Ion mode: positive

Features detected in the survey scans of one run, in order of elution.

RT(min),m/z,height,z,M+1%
4.31,102.089,1.5e1,-,-
4.31,653.101,9.1e0,-,-
4.32,100.514,6.1e0,-,-
4.34,156.966,8.1e0,-,-
4.35,159.965,1.2e1,-,-
4.36,141.960,4.5e1,-,-
4.36,737.126,1.8e1,-,-
4.36,130.008,1.5e1,-,-
4.36,593.143,1.2e1,-,-
4.36,145.930,1.0e1,-,-
4.36,567.173,7.1e0,-,-
4.37,110.021,1.0e1,-,-
4.38,115.963,1.3e1,-,-
4.38,608.953,1.0e1,-,-
4.38,117.934,7.2e0,-,-
4.40,472.024,1.9e1,-,-
4.40,520.329,1.4e1,-,-
4.41,128.951,3.9e1,-,-
4.41,143.962,8.1e0,-,-
4.41,821.213,8.1e0,-,-
4.42,819.187,3.9e1,-,-
4.42,559.043,2.8e1,-,-
4.42,664.060,2.3e1,-,-
4.43,841.115,3.7e1,-,-
4.43,647.154,3.5e1,-,-
4.43,785.191,1.9e1,-,-
4.44,786.188,2.4e1,-,-
4.47,145.924,6.1e0,-,-
4.48,737.076,2.6e1,-,-
4.48,182.967,9.1e0,-,-
4.49,100.508,1.3e1,-,-
4.50,158.005,2.7e1,-,-
4.50,611.163,1.9e1,-,-
4.50,102.013,1.4e1,-,-
4.51,496.204,2.1e1,-,-
4.51,111.987,1.2e1,-,-
4.52,112.960,1.3e1,-,-
4.52,111.982,2.5e1,-,-
4.52,801.207,2.4e1,-,-
4.52,112.019,2.2e1,-,-
4.52,374.236,2.2e1,-,-
4.53,130.967,5.3e1,-,-
4.53,169.973,1.3e1,-,-
4.55,715.122,4.3e1,-,-
4.55,654.115,2.1e1,-,-
4.55,626.161,1.6e1,-,-
4.57,596.163,2.6e1,-,-
4.57,102.091,9.1e0,-,-
4.57,111.518,8.5e0,-,-
4.59,112.959,1.7e1,-,-
4.60,130.007,1.6e1,-,-
4.61,115.961,1.4e1,-,-
4.62,111.987,2.2e1,-,-
4.62,112.012,1.3e1,-,-
4.63,128.953,5.2e1,-,-
4.63,141.959,4.3e1,-,-
4.63,158.000,2.6e1,-,-
4.63,114.973,1.2e1,-,-
4.63,117.935,9.1e0,-,-
4.63,577.160,2.6e1,-,-
4.64,139.986,1.0e1,-,-
4.66,595.155,3.0e1,-,-
4.67,789.200,8.7e0,-,-
4.68,111.982,1.9e1,-,-
4.68,787.202,4.6e1,-,-
4.70,331.154,4.8e1,-,-
4.70,165.052,4.2e1,-,-
4.71,145.930,1.1e1,-,-
4.72,186.959,3.0e1,-,-
4.73,128.956,4.4e1,-,-
4.74,110.020,1.3e1,-,-
4.74,141.960,4.4e1,-,-
4.74,595.165,3.8e1,-,-
4.74,655.191,2.0e1,-,-
4.76,117.943,6.2e0,-,-
4.78,110.017,1.5e1,-,-
4.78,115.965,1.3e1,-,-
4.79,114.969,1.1e1,-,-
4.80,186.955,4.0e1,-,-
4.80,102.011,1.4e1,-,-
4.81,154.997,1.8e1,-,-
4.81,111.985,1.6e1,-,-
4.83,128.951,4.1e1,-,-
4.83,112.955,1.3e1,-,-
4.83,100.510,1.2e1,-,-
4.84,169.974,1.5e1,-,-
4.85,596.158,1.2e1,-,-
4.85,102.090,1.1e1,-,-
4.85,855.132,5.4e1,-,-
4.85,375.004,4.6e1,-,-
4.85,823.198,4.2e1,-,-
4.85,854.115,3.9e1,-,-
4.85,159.963,1.0e1,-,-
4.85,376.000,8.1e0,-,-
4.86,800.205,3.2e1,-,-
4.86,813.167,2.0e1,-,-
4.88,195.064,1.1e1,-,-
4.88,809.660,9.1e0,-,-
4.88,1264.343,7.1e0,-,-
4.89,177.057,5.2e1,-,-
4.89,826.132,3.8e1,-,-
4.89,793.197,3.1e1,-,-
4.89,1594.293,2.6e1,-,-
4.89,770.212,2.5e1,-,-
4.89,413.065,2.4e1,-,-
4.89,775.889,2.2e1,-,-
4.89,870.102,1.0e1,-,-
4.89,783.152,9.5e0,-,-
4.90,648.076,2.6e1,-,-
4.90,112.962,1.3e1,-,-
4.90,112.015,1.1e1,-,-
4.93,158.001,3.4e1,-,-
4.95,111.980,2.0e1,-,-
4.95,303.879,9.1e0,-,-
4.96,139.991,8.1e0,-,-
4.96,117.937,1.0e1,-,-
4.97,581.144,1.2e1,-,-
4.98,182.189,5.3e1,-,-
4.98,355.119,2.7e1,-,-
5.00,184.974,8.1e0,-,-
5.01,141.961,5.0e1,-,-
5.01,102.012,2.3e1,-,-
5.01,110.018,1.9e1,-,-
5.01,117.932,8.1e0,-,-
5.02,115.963,1.5e1,-,-
5.03,569.807,4.4e1,-,-
5.04,641.196,5.0e1,-,-
5.05,171.995,1.0e1,-,-
5.06,145.932,1.4e1,-,-
5.06,182.973,9.1e0,-,-
5.07,609.183,4.4e1,-,-
5.07,655.200,2.2e1,-,-
5.11,156.966,1.0e1,-,-
5.12,158.002,3.2e1,-,-
5.12,111.984,2.0e1,-,-
5.12,177.054,9.0e0,-,-
5.13,552.255,1.5e1,-,-
5.14,743.203,1.9e1,-,-
5.15,787.184,1.9e1,-,-
5.15,159.970,1.3e1,-,-
5.15,142.963,1.0e1,-,-
5.15,241.887,9.1e0,-,-
5.16,569.183,2.9e1,-,-
5.17,128.953,5.1e1,-,-
5.17,111.021,4.5e1,-,-
5.17,171.989,1.2e1,-,-
5.18,639.178,2.7e1,-,-
5.19,130.006,1.7e1,-,-
5.19,171.994,1.1e1,-,-
5.20,186.960,3.3e1,-,-
5.20,114.971,9.2e0,-,-
5.21,154.992,2.0e1,-,-
5.21,115.965,1.3e1,-,-
5.21,112.960,1.0e1,-,-
5.24,117.931,8.1e0,-,-
5.25,452.017,1.7e1,-,-
5.25,145.931,1.6e1,-,-
5.26,100.510,1.5e1,-,-
5.27,102.092,1.8e1,-,-
5.29,891.161,3.4e1,-,-
5.29,111.982,2.1e1,-,-
5.29,139.987,9.2e0,-,-
5.31,829.181,5.3e1,-,-
5.31,588.074,4.8e1,-,-
5.31,592.047,3.7e1,-,-
5.31,525.119,2.9e1,-,-
5.31,757.184,2.5e1,-,-
5.31,130.008,1.7e1,-,-
5.31,515.115,7.1e0,-,-
5.32,633.082,2.3e1,-,-
5.32,171.993,1.3e1,-,-
5.33,469.047,2.0e1,-,-
5.33,509.125,1.5e1,-,-
5.34,139.028,8.1e0,-,-
5.34,741.150,6.1e0,-,-
5.35,158.005,3.4e1,-,-
5.37,195.139,2.2e1,-,-
5.39,110.020,1.5e1,-,-
5.40,835.265,2.3e1,-,-
5.41,186.956,4.3e1,-,-
5.41,111.521,6.1e0,-,-
5.42,520.226,2.0e1,-,-
5.44,465.234,9.1e0,-,-
5.45,158.000,2.4e1,-,-
5.45,145.929,1.6e1,-,-
5.45,112.963,1.0e1,-,-
5.45,102.094,9.1e0,-,-
5.46,111.985,2.1e1,-,-
5.46,100.511,1.3e1,-,-
5.46,208.946,7.1e0,-,-
5.48,720.209,1.8e1,-,-
5.48,491.116,1.6e1,-,-
5.49,112.017,2.4e1,-,-
5.49,100.506,9.1e0,-,-
5.49,143.959,9.1e0,-,-
5.50,741.187,9.1e0,-,-
5.51,117.967,7.1e0,-,-
5.52,331.080,3.6e1,-,-
5.53,331.086,3.4e1,-,-
5.53,154.995,1.7e1,-,-
